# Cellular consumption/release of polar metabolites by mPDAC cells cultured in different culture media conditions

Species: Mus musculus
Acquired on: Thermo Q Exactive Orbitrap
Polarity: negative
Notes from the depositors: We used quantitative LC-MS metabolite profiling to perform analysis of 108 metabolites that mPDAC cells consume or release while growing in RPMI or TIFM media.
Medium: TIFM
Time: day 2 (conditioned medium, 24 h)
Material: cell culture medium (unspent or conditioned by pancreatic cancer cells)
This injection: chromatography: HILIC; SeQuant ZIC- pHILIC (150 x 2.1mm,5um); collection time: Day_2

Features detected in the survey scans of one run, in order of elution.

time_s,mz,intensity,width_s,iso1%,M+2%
544,389.892,5.2e4,8,-,-
544,152.888,4.4e4,11,-,-
544,159.425,3.7e4,12,-,-
544,86.409,3.7e4,21,-,-
544,687.963,3.6e4,11,-,-
545,76.970,2.2e5,8,-,-
545,246.059,1.1e5,13,-,-
545,96.951,9.3e4,11,-,-
545,392.886,8.8e4,13,-,-
545,96.923,7.3e4,7,-,-
545,662.390,6.7e4,8,-,-
545,145.052,6.6e4,14,-,-
545,96.990,6.6e4,19,-,-
545,98.810,5.5e4,17,-,-
545,523.383,5.3e4,8,-,-
545,90.031,5.2e4,14,-,-
545,384.522,5.0e4,11,-,-
545,173.091,4.4e4,23,-,-
545,137.976,4.0e4,14,-,-
545,81.553,4.0e4,11,-,-
545,125.903,3.8e4,21,-,-
545,206.053,2.7e4,10,-,-
546,134.866,2.2e5,29,-,-
546,150.888,2.0e5,14,-,-
546,270.800,1.3e5,10,-,-
546,74.962,8.6e4,20,-,-
546,259.923,8.0e4,13,-,-
546,157.910,7.0e4,8,-,-
546,253.944,6.7e4,8,-,-
546,209.068,6.2e4,12,-,-
546,115.004,6.1e4,13,-,-
546,356.918,6.1e4,8,-,-
546,236.930,5.9e4,7,-,-
546,256.743,5.3e4,25,-,-
546,411.497,4.9e4,21,-,-
546,395.752,4.7e4,11,-,-
546,76.960,4.7e4,15,-,-
546,188.410,4.6e4,7,-,-
546,89.206,4.6e4,18,-,-
546,436.950,4.5e4,13,-,-
546,97.521,4.4e4,13,-,-
546,188.418,4.4e4,21,-,-
546,168.751,4.4e4,21,-,-
546,88.762,3.1e4,14,-,-
547,276.934,2.4e5,11,-,-
547,258.923,2.0e5,13,-,-
547,70.947,1.9e5,10,-,-
547,98.956,1.3e5,12,-,-
547,162.840,1.3e5,14,-,-
547,98.959,1.1e5,12,-,-
547,74.941,8.8e4,12,-,-
547,159.547,8.5e4,14,-,-
547,121.984,8.1e4,14,-,-
547,294.402,7.4e4,19,-,-
547,257.927,7.4e4,11,-,-
547,434.897,6.8e4,8,-,-
547,349.020,5.8e4,14,-,-
547,174.966,5.6e4,6,-,-
547,128.692,4.8e4,20,-,-
547,136.086,4.8e4,25,-,-
547,146.693,4.7e4,19,-,-
547,271.319,4.6e4,17,-,-
547,165.602,4.4e4,20,-,-
547,74.228,4.2e4,11,-,-
547,86.022,4.2e4,12,-,-
547,85.250,3.5e4,20,-,-
547,80.141,3.0e4,20,-,-
548,119.987,2.4e5,12,-,-
548,336.901,2.2e5,14,-,-
548,152.885,1.9e5,15,-,-
548,254.941,1.4e5,10,-,-
548,208.847,1.1e5,15,-,-
548,197.960,8.5e4,18,-,-
548,266.806,8.2e4,15,-,-
548,523.373,7.6e4,7,-,-
548,159.544,6.3e4,21,-,-
548,340.994,6.0e4,13,-,-
548,92.471,5.2e4,21,-,-
548,216.295,5.0e4,23,-,-
548,134.885,4.8e4,10,-,-
548,165.042,4.6e4,19,-,-
548,136.937,4.5e4,19,-,-
548,211.733,4.4e4,25,-,-
548,85.198,4.1e4,17,-,-
548,152.924,4.0e4,19,-,-
548,71.795,2.8e4,24,-,-
550,159.487,1.5e5,8,-,-
550,268.803,1.4e5,14,-,-
550,98.958,1.4e5,13,-,-
550,210.844,1.3e5,14,-,-
550,423.954,1.2e5,8,-,-
550,637.947,1.2e5,19,-,-
550,234.933,1.2e5,10,-,-
550,251.947,1.1e5,6,-,-
550,290.908,1.1e5,23,-,-
550,155.912,9.7e4,6,-,-
550,154.882,8.0e4,12,-,-
550,212.841,7.7e4,17,-,-
550,159.428,7.0e4,19,-,-
550,275.937,6.4e4,6,-,-
